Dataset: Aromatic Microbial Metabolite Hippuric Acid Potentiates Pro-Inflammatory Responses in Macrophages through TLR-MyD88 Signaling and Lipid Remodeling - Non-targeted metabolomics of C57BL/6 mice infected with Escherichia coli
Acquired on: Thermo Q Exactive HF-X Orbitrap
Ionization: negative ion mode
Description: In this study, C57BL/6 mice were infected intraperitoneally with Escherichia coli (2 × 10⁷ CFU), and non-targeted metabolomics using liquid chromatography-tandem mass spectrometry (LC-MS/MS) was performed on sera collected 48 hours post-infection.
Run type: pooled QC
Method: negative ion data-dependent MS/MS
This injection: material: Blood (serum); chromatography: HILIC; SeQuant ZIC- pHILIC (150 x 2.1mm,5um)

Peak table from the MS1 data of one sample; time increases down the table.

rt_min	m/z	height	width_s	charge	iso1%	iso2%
2.79	155.0714	4.3e5	12	-	-	-
2.81	295.1188	6.1e6	4	1	17	-
2.81	146.0281	4.5e6	3	-	-	-
2.81	147.0558	3.3e6	4	-	-	-
2.81	283.9965	3.2e6	4	-	-	-
2.81	249.0881	3.2e6	3	-	-	-
2.81	125.0244	2.3e6	3	-	-	-
2.81	423.0021	2.0e6	4	-	-	-
2.81	167.0713	1.9e6	4	-	-	-
2.81	438.2711	1.8e6	21	1	14	-
2.81	171.0564	1.7e6	4	-	-	-
2.81	127.0764	1.7e6	4	-	-	-
2.81	522.3572	1.7e6	32	-	-	-
2.81	364.0625	1.6e6	4	-	-	-
2.81	253.1447	1.6e6	4	-	-	-
2.81	495.3294	1.5e6	26	-	-	-
2.81	277.1117	1.5e6	3	-	-	-
2.81	128.0842	1.5e6	4	-	-	-
2.81	194.0492	1.4e6	3	-	-	-
2.81	180.0336	1.4e6	3	-	-	-
2.81	130.0661	1.3e6	3	-	-	-
2.81	156.0455	1.2e6	3	-	-	-
2.81	242.9830	1.2e6	3	-	-	-
2.81	145.0506	1.2e6	2	-	-	-
2.81	143.0349	1.1e6	4	-	-	-
2.81	197.0456	1.0e6	3	-	-	-
2.81	250.1212	1.0e6	2	-	-	-
2.81	125.0607	9.3e5	4	-	-	-
2.81	353.0341	9.1e5	5	-	-	-
2.81	530.2799	9.0e5	4	-	-	-
2.81	525.2825	8.8e5	21	-	-	-
2.81	227.9974	8.7e5	4	-	-	-
2.81	74.8201	7.9e5	12	-	-	-
2.81	75.1982	7.9e5	14	-	-	-
2.81	161.0819	7.8e5	3	-	-	-
2.81	379.1409	7.1e5	7	-	-	-
2.81	537.2348	6.6e5	3	-	-	-
2.81	223.1705	6.5e5	6	-	-	-
2.81	157.0870	6.1e5	24	-	-	-
2.81	464.3019	6.0e5	3	-	-	-
